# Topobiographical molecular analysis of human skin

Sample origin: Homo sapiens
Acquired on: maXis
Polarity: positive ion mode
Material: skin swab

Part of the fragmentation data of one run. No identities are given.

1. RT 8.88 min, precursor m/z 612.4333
|m/z (Th)|intensity|
|:-:|:-:|
|609.446|100|
|608.945|83|
|609.948|48|
|612.424|35|
|610.450|25|
|600.432|12|
|600.931|10|
|173.153|8|
|243.174|8|
|214.153|7|
|272.195|6|
|115.111|5|
|231.193|5|
|301.218|5|
|117.092|4|
|601.934|4|
|601.433|4|
|330.238|4|
|487.320|3|
|185.134|3|
|429.284|3|
|301.718|3|

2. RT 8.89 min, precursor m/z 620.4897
|m/z (Th)|intensity|
|:-:|:-:|
|620.481|100|
|617.432|12|
|616.930|11|
|612.472|10|
|115.111|7|
|617.933|7|
|611.971|7|
|173.150|6|
|597.964|4|
|618.494|4|
|612.972|4|
|255.225|4|
|291.211|3|
|618.421|3|
|338.225|3|
|583.953|3|
|613.468|3|
|117.089|2|
|174.149|2|
|598.475|2|
|175.124|2|
|464.887|2|

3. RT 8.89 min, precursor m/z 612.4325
|m/z (Th)|intensity|
|:-:|:-:|
|609.446|100|
|608.945|91|
|609.948|54|
|612.424|41|
|610.448|22|
|600.932|12|
|600.433|9|
|173.152|9|
|601.435|9|
|115.110|8|
|272.196|7|
|301.217|7|
|231.192|6|
|243.172|4|
|214.156|3|
|185.132|3|
|529.405|3|
|601.940|3|
|429.278|3|
|272.696|3|
|174.154|3|
|233.173|2|

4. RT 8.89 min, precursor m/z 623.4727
|m/z (Th)|intensity|
|:-:|:-:|
|620.482|100|
|620.984|100|
|621.485|49|
|611.963|29|
|173.150|18|
|612.462|15|
|620.417|15|
|597.950|13|
|289.232|12|
|612.975|12|
|301.223|8|
|553.919|7|
|618.138|7|
|214.154|7|
|226.892|7|
|282.247|7|
|335.267|7|
|270.219|7|
|243.172|6|
|370.828|6|
|405.307|6|
|612.589|6|

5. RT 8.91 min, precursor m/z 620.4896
|m/z (Th)|intensity|
|:-:|:-:|
|620.482|100|
|617.429|23|
|612.471|14|
|616.935|12|
|611.971|11|
|617.926|11|
|173.151|11|
|598.468|9|
|115.108|8|
|618.442|8|
|312.750|7|
|365.135|6|
|222.141|6|
|309.202|6|
|241.195|5|
|98.107|5|
|614.111|5|
|618.667|5|
|117.091|5|
|174.146|5|
|600.921|5|
|612.985|5|

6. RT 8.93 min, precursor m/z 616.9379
|m/z (Th)|intensity|
|:-:|:-:|
|616.929|100|
|233.168|31|
|608.411|28|
|611.967|28|
|173.155|27|
|613.428|24|
|614.545|23|
|614.934|22|
|159.144|20|
|232.200|19|
|614.482|19|
|181.148|18|
|271.221|18|
|598.466|18|
|357.281|17|
|608.902|17|
|613.929|17|
|613.983|17|
|284.231|17|
|425.285|16|
|597.950|16|
|350.813|15|

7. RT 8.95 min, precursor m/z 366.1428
|m/z (Th)|intensity|
|:-:|:-:|
|133.993|100|
|323.143|100|
|175.946|91|
|269.298|91|
|243.100|77|

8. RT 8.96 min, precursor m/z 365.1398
|m/z (Th)|intensity|
|:-:|:-:|
|122.029|100|
|107.966|96|
|179.093|87|
|214.958|87|
|267.081|87|
|163.071|79|
|239.171|79|
|243.101|75|

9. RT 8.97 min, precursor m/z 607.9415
|m/z (Th)|intensity|
|:-:|:-:|
|597.954|100|
|173.152|78|
|598.454|41|
|600.428|34|
|115.111|25|
|233.172|24|
|605.457|22|
|231.194|19|
|269.717|16|
|598.954|15|
|429.280|15|
|175.131|14|
|327.761|14|
|117.089|14|
|174.156|14|
|115.070|13|
|309.227|11|
|298.741|11|
|176.136|11|
|600.933|11|
|601.430|11|
|214.154|9|

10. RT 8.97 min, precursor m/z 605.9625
|m/z (Th)|intensity|
|:-:|:-:|
|597.951|100|
|598.458|61|
|173.153|47|
|598.953|44|
|600.425|33|
|269.714|28|
|115.109|22|
|117.091|20|
|600.923|19|
|174.156|14|
|298.737|14|
|599.442|11|
|601.428|9|
|99.080|9|
|115.072|9|
|356.779|9|
|116.116|8|
|233.176|8|
|485.345|8|
|231.194|7|
|415.307|7|
|385.791|7|

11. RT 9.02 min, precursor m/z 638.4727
|m/z (Th)|intensity|
|:-:|:-:|
|635.489|100|
|635.992|94|
|638.468|86|
|636.492|69|
|626.977|25|
|627.479|22|
|269.717|18|
|115.111|15|
|173.152|15|
|175.130|14|
|629.458|11|
|328.265|10|
|117.090|9|
|327.753|9|
|118.092|9|
|627.972|8|
|231.198|7|
|414.824|7|
|635.413|7|
|298.737|6|
|629.963|6|
|233.166|6|

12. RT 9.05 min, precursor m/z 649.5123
|m/z (Th)|intensity|
|:-:|:-:|
|649.503|100|
|337.101|30|
|641.503|15|
|107.970|13|
|646.451|13|
|640.994|11|
|173.152|10|
|647.445|10|
|645.953|9|
|497.868|8|
|231.194|7|
|311.173|7|
|647.777|7|
|175.135|6|
|642.006|6|
|646.580|6|
|648.010|6|
|115.112|6|
|629.958|6|
|208.886|5|
|229.147|5|
|641.462|5|

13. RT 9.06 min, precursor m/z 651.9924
|m/z (Th)|intensity|
|:-:|:-:|
|649.502|100|
|650.007|73|
|651.984|47|
|337.101|27|
|338.104|15|
|640.997|14|
|648.429|13|
|648.933|12|
|117.087|11|
|626.988|10|
|365.126|8|
|390.948|7|
|233.169|7|
|281.259|7|
|484.154|6|
|447.907|6|
|465.835|6|
|643.292|6|
|650.440|6|
|116.075|6|
|173.146|6|
|370.800|6|

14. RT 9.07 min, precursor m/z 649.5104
|m/z (Th)|intensity|
|:-:|:-:|
|649.503|100|
|337.102|21|
|646.458|20|
|645.949|16|
|646.958|11|
|641.493|10|
|647.453|9|
|640.982|8|
|173.152|6|
|233.170|6|
|115.111|6|
|117.089|6|
|338.104|5|
|231.185|4|
|647.967|4|
|642.003|4|
|627.973|3|
|638.445|3|
|646.382|3|
|268.240|3|
|291.208|3|
|119.082|3|

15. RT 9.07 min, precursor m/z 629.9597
|m/z (Th)|intensity|
|:-:|:-:|
|173.152|100|
|626.973|96|
|627.474|83|
|115.111|52|
|627.981|48|
|269.721|44|
|629.952|40|
|231.194|37|
|298.740|34|
|117.089|27|
|328.264|26|
|272.195|23|
|233.173|22|
|291.218|20|
|301.213|19|
|214.152|18|
|174.158|17|
|327.756|17|
|243.172|17|
|232.191|15|
|369.259|15|
|116.115|14|

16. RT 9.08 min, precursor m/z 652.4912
|m/z (Th)|intensity|
|:-:|:-:|
|650.006|100|
|649.503|98|
|652.483|74|
|650.508|36|
|337.103|25|
|173.152|14|
|626.972|8|
|641.996|7|
|466.874|7|
|648.935|7|
|428.843|7|
|339.107|7|
|341.770|7|
|641.485|7|
|650.427|7|
|184.127|6|
|107.969|6|
|641.003|6|
|650.250|6|
|158.964|6|
|231.192|6|
|251.173|6|

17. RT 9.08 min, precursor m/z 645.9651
|m/z (Th)|intensity|
|:-:|:-:|
|173.152|100|
|115.112|86|
|642.971|78|
|640.992|76|
|642.461|76|
|641.493|63|
|642.012|57|
|637.447|51|
|637.888|51|
|175.140|49|
|290.893|49|
|287.212|47|
|439.298|47|
|639.144|47|
|638.948|45|
|642.929|45|
|643.262|45|
|280.696|43|
|346.770|43|
|348.133|43|
|377.194|43|
|488.974|43|

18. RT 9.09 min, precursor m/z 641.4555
|m/z (Th)|intensity|
|:-:|:-:|
|638.468|100|
|637.967|89|
|638.969|60|
|639.472|24|
|173.153|9|
|629.452|8|
|629.953|8|
|214.154|5|
|272.196|4|
|630.452|4|
|115.112|3|
|429.276|3|
|243.171|3|
|630.961|3|
|301.220|3|
|231.195|2|
|289.234|2|
|621.421|2|
|311.219|2|
|301.720|2|
|369.264|2|
|603.402|2|

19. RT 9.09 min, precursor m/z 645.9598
|m/z (Th)|intensity|
|:-:|:-:|
|645.952|100|
|641.937|31|
|642.458|29|
|640.983|22|
|173.150|20|
|643.484|19|
|642.934|16|
|626.971|15|
|115.110|15|
|233.170|15|
|367.248|15|
|571.895|12|
|641.045|11|
|117.089|10|
|184.888|10|
|255.074|10|
|270.223|10|
|405.212|10|
|639.475|10|
|396.257|10|
|563.383|10|
|213.221|9|

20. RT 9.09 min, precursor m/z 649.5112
|m/z (Th)|intensity|
|:-:|:-:|
|649.504|100|
|646.954|15|
|337.102|14|
|646.450|12|
|173.150|11|
|640.990|11|
|647.456|11|
|645.949|10|
|641.491|8|
|231.197|7|
|642.000|6|
|349.258|5|
|117.090|5|
|280.183|4|
|647.547|4|
|251.165|4|
|563.482|4|
|647.950|4|
|115.068|3|
|267.254|3|
|318.209|3|
|629.460|3|

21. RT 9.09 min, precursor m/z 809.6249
|m/z (Th)|intensity|
|:-:|:-:|
|809.614|100|
|117.089|28|
|173.154|28|
|640.441|25|
|233.172|21|
|347.266|21|
|175.130|16|
|640.953|16|
|214.131|15|
|641.428|15|
|807.228|15|
|115.077|15|
|231.193|14|
|725.416|14|
|143.102|14|
|193.143|14|
|115.060|13|
|115.115|13|
|261.226|13|
|289.240|13|
|801.949|13|
|463.688|12|

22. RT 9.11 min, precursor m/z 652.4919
|m/z (Th)|intensity|
|:-:|:-:|
|650.004|100|
|649.504|96|
|650.508|33|
|652.486|27|
|173.151|19|
|337.103|13|
|648.932|9|
|117.090|9|
|641.497|7|
|649.440|7|
|231.195|7|
|338.109|7|
|649.390|7|
|640.976|6|
|609.473|5|
|365.130|5|
|484.841|5|
|627.970|5|
|108.082|4|
|226.946|4|
|650.379|4|
|650.433|4|

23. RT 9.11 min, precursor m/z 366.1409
|m/z (Th)|intensity|
|:-:|:-:|
|366.136|100|
|165.172|9|
|243.093|7|
|362.164|7|
|351.200|7|
|151.093|6|
|324.321|5|

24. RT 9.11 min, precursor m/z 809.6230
|m/z (Th)|intensity|
|:-:|:-:|
|809.614|100|
|173.151|16|
|175.131|14|
|174.156|12|
|640.434|12|
|347.278|11|
|117.090|11|
|115.110|9|
|801.586|7|
|503.353|7|
|801.094|7|
|795.554|7|
|227.200|6|
|620.978|6|
|208.917|6|
|191.124|6|
|641.936|6|
|725.908|6|
|805.550|6|
|807.569|6|
|234.164|5|
|330.739|5|

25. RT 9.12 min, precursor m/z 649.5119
|m/z (Th)|intensity|
|:-:|:-:|
|649.504|100|
|646.454|21|
|337.104|17|
|646.958|15|
|640.994|11|
|645.953|7|
|637.942|6|
|233.175|5|
|173.154|5|
|231.190|5|
|642.004|5|
|115.108|5|
|626.979|4|
|642.502|4|
|642.845|4|
|487.910|3|
|514.863|3|
|280.182|3|
|327.763|3|
|436.343|3|
|102.107|3|
|219.114|3|

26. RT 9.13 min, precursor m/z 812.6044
|m/z (Th)|intensity|
|:-:|:-:|
|809.614|100|
|810.114|95|
|812.593|55|
|810.618|54|
|115.110|26|
|117.087|26|
|173.153|17|
|347.277|14|
|175.133|12|
|233.176|10|
|809.708|9|
|197.123|8|
|802.120|8|
|299.229|8|
|809.085|8|
|273.175|7|
|427.313|7|
|446.330|7|
|487.361|7|
|193.154|7|
|218.185|7|
|477.831|7|

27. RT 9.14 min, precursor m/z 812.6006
|m/z (Th)|intensity|
|:-:|:-:|
|810.117|100|
|812.596|67|
|809.614|66|
|810.618|55|
|117.091|10|
|173.151|10|
|801.603|6|
|231.193|5|
|289.232|5|
|349.260|5|
|810.304|5|
|214.154|4|
|115.110|4|
|466.341|4|
|810.262|4|
|337.104|3|
|801.097|3|
|808.934|3|
|809.116|3|
|505.376|3|
|289.197|3|
|347.275|3|

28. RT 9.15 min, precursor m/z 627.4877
|m/z (Th)|intensity|
|:-:|:-:|
|173.153|100|
|231.194|30|
|233.171|26|
|289.236|21|
|115.111|19|
|175.132|18|
|117.090|18|
|203.163|16|
|301.213|15|
|407.302|15|
|405.324|14|
|611.478|14|
|214.154|13|
|269.712|13|
|185.137|12|
|298.737|12|
|157.119|12|
|463.360|12|
|232.196|11|
|307.241|11|
|366.295|11|
|234.174|10|

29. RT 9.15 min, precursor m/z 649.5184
|m/z (Th)|intensity|
|:-:|:-:|
|646.457|100|
|646.951|92|
|337.107|88|
|645.950|71|
|173.150|62|
|231.198|57|
|115.112|53|
|647.454|53|
|647.953|49|
|637.430|42|
|268.236|37|
|641.494|37|
|261.091|33|
|646.846|33|
|647.563|32|
|157.120|30|
|224.887|30|
|338.102|30|
|633.686|30|
|133.083|29|
|254.214|29|
|366.136|29|

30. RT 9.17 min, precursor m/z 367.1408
|m/z (Th)|intensity|
|:-:|:-:|
|365.135|100|
|243.090|5|
|367.145|3|
|173.125|3|
|252.089|3|
|214.964|3|
|141.116|2|
|281.930|2|

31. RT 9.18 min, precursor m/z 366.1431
|m/z (Th)|intensity|
|:-:|:-:|
|366.138|100|
|197.971|9|
|364.298|8|
|364.233|8|
|243.095|5|

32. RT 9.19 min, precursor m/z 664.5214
|m/z (Th)|intensity|
|:-:|:-:|
|664.514|100|
|313.193|10|
|214.154|10|
|250.198|10|
|662.737|10|
|231.201|9|
|255.150|9|
|366.133|9|
|662.563|9|
|145.100|9|
|407.304|9|
|117.094|8|
|159.139|8|
|175.156|8|
|279.249|8|
|326.228|8|
|621.782|8|
|115.107|8|
|157.114|8|
|218.200|8|
|255.236|8|
|133.085|8|

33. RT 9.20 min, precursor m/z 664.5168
|m/z (Th)|intensity|
|:-:|:-:|
|664.509|100|
|655.999|13|
|658.466|11|
|117.090|9|
|656.496|9|
|115.110|7|
|233.172|7|
|656.047|7|
|282.862|6|
|621.407|6|
|175.133|6|
|658.810|6|
|662.817|6|
|193.146|6|
|232.193|6|
|272.188|6|
|281.242|6|
|656.989|6|
|173.152|5|
|323.144|5|
|157.124|5|
|174.139|5|

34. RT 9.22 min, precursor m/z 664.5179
|m/z (Th)|intensity|
|:-:|:-:|
|664.510|100|
|656.495|11|
|655.997|10|
|231.195|5|
|656.993|5|
|233.172|4|
|661.465|4|
|658.976|4|
|115.109|4|
|657.500|3|
|173.153|3|
|298.738|3|
|347.276|2|
|299.238|2|
|480.378|2|
|107.969|2|
|657.149|2|
|658.472|2|
|328.268|2|
|175.131|2|
|282.284|2|
|659.132|2|

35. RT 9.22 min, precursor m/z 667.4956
|m/z (Th)|intensity|
|:-:|:-:|
|664.508|100|
|665.012|98|
|667.488|57|
|665.515|48|
|173.154|15|
|655.999|15|
|656.499|15|
|356.783|12|
|115.112|11|
|658.475|10|
|233.173|9|
|657.000|8|
|658.972|8|
|231.191|8|
|269.718|7|
|665.372|7|
|369.268|6|
|291.216|6|
|101.099|6|
|387.276|6|
|543.399|6|
|665.194|6|

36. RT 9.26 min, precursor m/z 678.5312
|m/z (Th)|intensity|
|:-:|:-:|
|678.523|100|
|365.134|72|
|337.107|53|
|675.974|33|
|675.472|28|
|256.234|17|
|655.982|15|
|674.977|15|
|338.108|15|
|272.198|13|
|263.210|12|
|366.140|12|
|417.994|12|
|117.088|12|
|451.251|12|
|671.506|11|
|283.257|11|
|293.163|11|
|668.471|11|
|672.136|11|
|115.075|10|
|209.134|10|

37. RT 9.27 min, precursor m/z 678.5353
|m/z (Th)|intensity|
|:-:|:-:|
|365.134|100|
|337.105|60|
|674.979|59|
|173.155|45|
|675.479|41|
|255.231|32|
|676.980|25|
|117.089|24|
|666.971|23|
|675.980|22|
|670.025|20|
|338.109|18|
|676.600|16|
|366.136|16|
|282.277|15|
|115.113|14|
|185.130|14|
|670.559|14|
|672.512|14|
|255.160|14|
|312.775|14|
|363.161|13|

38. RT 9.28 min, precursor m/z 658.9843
|m/z (Th)|intensity|
|:-:|:-:|
|656.498|100|
|655.996|96|
|173.154|86|
|269.716|62|
|231.193|49|
|657.001|41|
|658.982|37|
|233.172|36|
|356.776|31|
|115.112|27|
|175.130|24|
|327.761|23|
|243.173|21|
|272.197|19|
|347.274|18|
|214.155|16|
|270.222|15|
|290.235|15|
|241.197|14|
|301.220|14|
|487.315|14|
|272.699|13|

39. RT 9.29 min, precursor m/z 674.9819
|m/z (Th)|intensity|
|:-:|:-:|
|674.972|100|
|670.969|29|
|173.154|22|
|365.139|21|
|671.501|20|
|337.107|18|
|255.229|17|
|670.516|13|
|672.478|13|
|367.756|12|
|671.964|10|
|671.485|9|
|280.190|9|
|658.485|9|
|668.003|9|
|116.114|9|
|199.074|9|
|115.110|8|
|257.057|8|
|309.290|8|
|292.296|7|
|307.251|7|

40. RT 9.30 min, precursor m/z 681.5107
|m/z (Th)|intensity|
|:-:|:-:|
|679.027|100|
|678.524|78|
|681.503|58|
|679.531|52|
|365.132|28|
|255.230|15|
|678.457|14|
|677.965|12|
|173.151|12|
|679.975|10|
|337.103|10|
|678.583|9|
|338.111|7|
|256.234|7|
|663.453|6|
|670.025|6|
|678.859|6|
|656.500|6|
|676.524|6|
|679.617|6|
|366.144|5|
|677.458|5|

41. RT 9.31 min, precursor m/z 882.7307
|m/z (Th)|intensity|
|:-:|:-:|
|145.121|100|
|289.236|62|
|882.723|58|
|217.178|49|
|433.353|28|
|146.124|27|
|649.520|22|
|865.690|21|
|361.292|17|
|505.409|11|
|793.651|10|
|814.568|10|
|866.695|10|
|794.647|9|
|218.180|9|
|290.240|8|
|670.487|8|
|224.167|8|
|813.692|7|
|184.889|7|
|369.798|7|
|874.148|7|

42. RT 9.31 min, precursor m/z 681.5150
|m/z (Th)|intensity|
|:-:|:-:|
|679.027|100|
|678.524|98|
|679.530|60|
|173.153|20|
|365.134|20|
|366.134|16|
|255.231|16|
|115.112|12|
|337.099|12|
|656.495|9|
|367.144|9|
|678.460|9|
|677.949|9|
|369.263|7|
|663.463|7|
|265.146|6|
|330.227|5|
|671.506|5|
|678.138|5|
|175.135|5|
|210.043|5|
|294.294|5|

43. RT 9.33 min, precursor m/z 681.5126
|m/z (Th)|intensity|
|:-:|:-:|
|679.024|100|
|678.523|96|
|679.525|49|
|365.131|24|
|337.106|17|
|366.137|13|
|678.460|11|
|670.518|8|
|670.010|8|
|117.091|7|
|115.110|7|
|677.962|7|
|655.996|6|
|233.175|5|
|663.462|5|
|367.143|4|
|147.077|4|
|338.113|4|
|199.164|4|
|121.067|4|
|175.124|4|
|517.362|4|

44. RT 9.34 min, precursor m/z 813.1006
|m/z (Th)|intensity|
|:-:|:-:|
|810.118|100|
|809.615|62|
|813.097|53|
|810.620|52|
|811.119|20|
|173.152|18|
|231.193|8|
|115.110|7|
|117.090|6|
|233.172|4|
|371.238|4|
|801.591|3|
|269.721|3|
|116.114|3|
|175.131|2|
|174.154|2|
|369.268|2|
|802.607|2|
|291.223|2|
|301.216|2|
|311.220|2|
|349.254|2|

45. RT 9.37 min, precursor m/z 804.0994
|m/z (Th)|intensity|
|:-:|:-:|
|801.596|100|
|173.151|84|
|801.098|75|
|231.196|51|
|802.099|50|
|174.155|34|
|117.091|32|
|289.239|31|
|115.110|31|
|298.737|31|
|269.719|27|
|175.132|25|
|801.536|22|
|175.158|22|
|233.174|22|
|301.731|21|
|429.271|19|
|265.284|18|
|445.321|18|
|515.437|18|
|545.352|18|
|601.924|18|

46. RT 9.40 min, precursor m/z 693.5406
|m/z (Th)|intensity|
|:-:|:-:|
|173.151|100|
|691.519|75|
|233.167|65|
|685.509|63|
|231.186|60|
|344.164|56|
|685.034|52|
|298.720|50|
|692.004|50|
|454.766|46|
|427.316|44|
|607.482|44|
|689.945|44|
|351.181|42|
|355.307|42|
|525.132|42|
|583.401|42|
|686.021|42|
|190.900|40|
|226.951|40|
|233.908|40|
|299.239|40|

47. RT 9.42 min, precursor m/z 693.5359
|m/z (Th)|intensity|
|:-:|:-:|
|693.530|100|
|173.154|15|
|685.018|10|
|685.523|7|
|115.110|6|
|117.092|5|
|327.752|5|
|233.170|4|
|381.112|4|
|231.199|4|
|365.141|4|
|691.506|4|
|175.131|4|
|687.999|3|
|328.271|3|
|487.314|3|
|691.999|3|
|308.244|3|
|688.489|3|
|691.461|3|
|403.752|3|
|585.863|3|

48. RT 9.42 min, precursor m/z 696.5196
|m/z (Th)|intensity|
|:-:|:-:|
|693.531|100|
|694.031|90|
|694.539|25|
|173.150|12|
|685.519|9|
|685.013|9|
|117.090|7|
|115.105|7|
|231.192|7|
|686.017|6|
|356.780|6|
|159.134|5|
|435.821|4|
|687.995|4|
|685.410|4|
|95.086|4|
|369.782|4|
|686.795|4|
|693.725|4|
|157.134|3|
|299.735|3|
|330.750|3|

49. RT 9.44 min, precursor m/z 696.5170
|m/z (Th)|intensity|
|:-:|:-:|
|693.531|100|
|694.034|96|
|696.510|70|
|694.535|44|
|685.021|9|
|173.152|9|
|115.110|9|
|685.527|6|
|687.994|6|
|231.195|5|
|686.017|4|
|687.491|4|
|117.090|4|
|233.172|4|
|694.141|3|
|347.285|3|
|214.151|3|
|693.929|3|
|97.064|3|
|175.131|2|
|115.074|2|
|386.305|2|

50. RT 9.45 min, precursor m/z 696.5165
|m/z (Th)|intensity|
|:-:|:-:|
|693.531|100|
|694.031|84|
|696.509|64|
|694.534|54|
|685.519|10|
|173.152|8|
|686.022|7|
|685.014|7|
|356.775|6|
|175.132|6|
|115.111|5|
|231.197|5|
|117.092|4|
|269.714|4|
|174.157|4|
|687.990|4|
|429.281|3|
|621.418|3|
|233.174|3|
|298.734|3|
|687.486|3|
|289.235|3|

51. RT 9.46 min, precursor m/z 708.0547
|m/z (Th)|intensity|
|:-:|:-:|
|365.136|100|
|708.047|72|
|705.006|24|
|706.476|14|
|704.504|13|
|283.258|13|
|366.139|12|
|608.370|12|
|705.460|10|
|703.992|10|
|115.110|9|
|478.380|9|
|649.403|9|
|699.015|9|
|281.246|9|
|467.321|9|
|284.257|9|
|321.701|9|
|234.173|8|
|255.230|8|
|705.971|8|
|174.155|8|

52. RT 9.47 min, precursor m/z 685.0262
|m/z (Th)|intensity|
|:-:|:-:|
|685.018|100|
|115.110|29|
|269.718|28|
|173.154|25|
|231.195|21|
|356.780|16|
|174.156|13|
|385.802|11|
|233.178|11|
|117.091|11|
|299.734|11|
|301.221|11|
|270.228|10|
|289.238|10|
|311.224|10|
|175.134|9|
|365.293|8|
|682.553|8|
|682.506|8|
|298.747|7|
|115.081|7|
|101.096|7|

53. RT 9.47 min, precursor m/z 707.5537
|m/z (Th)|intensity|
|:-:|:-:|
|707.547|100|
|365.135|92|
|704.504|33|
|703.996|28|
|173.151|24|
|366.138|19|
|175.129|15|
|281.248|14|
|705.513|14|
|704.991|13|
|231.195|11|
|374.800|11|
|705.638|11|
|706.011|10|
|686.827|9|
|705.450|9|
|702.262|9|
|699.023|8|
|702.774|8|
|428.835|8|
|551.333|8|
|685.015|8|

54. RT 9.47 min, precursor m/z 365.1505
|m/z (Th)|intensity|
|:-:|:-:|
|107.965|100|
|363.293|88|
|171.135|68|
|250.875|68|
|243.091|65|

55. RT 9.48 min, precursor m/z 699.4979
|m/z (Th)|intensity|
|:-:|:-:|
|696.513|100|
|696.008|68|
|697.012|50|
|699.489|22|
|697.513|21|
|173.153|6|
|115.112|4|
|687.488|4|
|688.499|4|
|243.176|3|
|688.001|3|
|330.234|3|
|695.526|3|
|370.261|2|
|174.155|2|
|255.155|2|
|679.462|2|
|232.199|2|
|185.130|2|
|371.239|2|
|117.090|1|
|311.215|1|

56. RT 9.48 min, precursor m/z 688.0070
|m/z (Th)|intensity|
|:-:|:-:|
|685.021|100|
|173.152|89|
|685.523|83|
|115.112|49|
|686.023|46|
|231.193|38|
|269.717|30|
|270.221|27|
|214.151|24|
|117.088|22|
|233.177|20|
|480.399|20|
|216.175|20|
|251.182|20|
|291.215|19|
|482.380|19|
|307.251|19|
|357.279|19|
|359.256|18|
|289.234|17|
|326.078|17|
|405.317|16|

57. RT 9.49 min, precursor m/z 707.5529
|m/z (Th)|intensity|
|:-:|:-:|
|707.545|100|
|365.135|30|
|699.025|12|
|704.999|11|
|366.135|10|
|704.494|10|
|705.494|9|
|703.998|8|
|280.182|8|
|173.153|7|
|115.108|6|
|705.995|5|
|699.529|5|
|256.233|5|
|704.608|5|
|117.089|4|
|607.389|4|
|174.151|4|
|169.192|4|
|269.214|4|
|234.183|3|
|283.251|3|

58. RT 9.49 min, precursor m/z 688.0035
|m/z (Th)|intensity|
|:-:|:-:|
|685.017|100|
|685.515|85|
|173.153|39|
|115.110|34|
|231.194|32|
|686.019|32|
|356.779|29|
|233.173|23|
|299.238|23|
|243.171|22|
|175.129|20|
|687.998|20|
|298.739|19|
|289.234|16|
|301.210|16|
|214.149|14|
|330.236|14|
|269.717|13|
|159.138|12|
|241.066|12|
|359.265|12|
|443.847|12|

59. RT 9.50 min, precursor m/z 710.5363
|m/z (Th)|intensity|
|:-:|:-:|
|707.543|100|
|708.045|70|
|708.546|40|
|365.134|32|
|710.529|26|
|115.112|14|
|707.465|14|
|366.142|7|
|231.194|6|
|367.143|6|
|338.116|6|
|708.752|6|
|173.153|6|
|327.765|6|
|539.873|6|
|676.326|6|
|706.981|6|
|708.127|6|
|374.180|5|
|551.323|5|
|698.859|5|
|227.195|5|

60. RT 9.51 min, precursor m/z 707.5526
|m/z (Th)|intensity|
|:-:|:-:|
|707.544|100|
|365.131|25|
|703.994|18|
|705.001|14|
|704.496|13|
|705.492|7|
|366.133|6|
|115.111|6|
|705.751|5|
|281.251|4|
|175.129|4|
|695.482|4|
|705.600|4|
|706.037|4|
|704.064|3|
|279.720|3|
|705.382|3|
|233.172|3|
|107.968|3|
|173.149|3|
|256.234|3|
|695.993|3|

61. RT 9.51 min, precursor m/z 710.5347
|m/z (Th)|intensity|
|:-:|:-:|
|707.546|100|
|708.047|88|
|710.527|43|
|708.543|33|
|365.132|24|
|173.154|13|
|707.472|11|
|699.042|9|
|366.138|9|
|706.485|8|
|233.175|8|
|699.530|8|
|700.031|7|
|708.383|6|
|685.528|6|
|394.023|5|
|117.089|5|
|337.101|5|
|505.313|5|
|231.183|5|
|409.267|5|
|677.500|5|

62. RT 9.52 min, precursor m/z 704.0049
|m/z (Th)|intensity|
|:-:|:-:|
|365.132|100|
|700.511|42|
|699.983|41|
|700.979|29|
|173.151|24|
|233.169|24|
|701.515|21|
|316.229|19|
|150.102|19|
|696.971|19|
|175.126|18|
|283.262|17|
|405.287|17|
|115.115|17|
|343.950|17|
|503.308|17|
|608.418|17|
|231.198|16|
|259.068|16|
|369.343|16|
|698.967|16|
|701.959|16|

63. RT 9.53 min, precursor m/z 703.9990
|m/z (Th)|intensity|
|:-:|:-:|
|703.995|100|
|365.134|67|
|281.245|40|
|699.994|35|
|699.028|31|
|700.490|31|
|701.528|21|
|699.535|20|
|173.151|19|
|464.283|16|
|464.891|15|
|366.135|14|
|253.220|13|
|536.704|13|
|700.776|13|
|108.084|13|
|251.183|13|
|700.243|13|
|326.889|12|
|239.208|12|
|465.076|12|
|117.092|11|
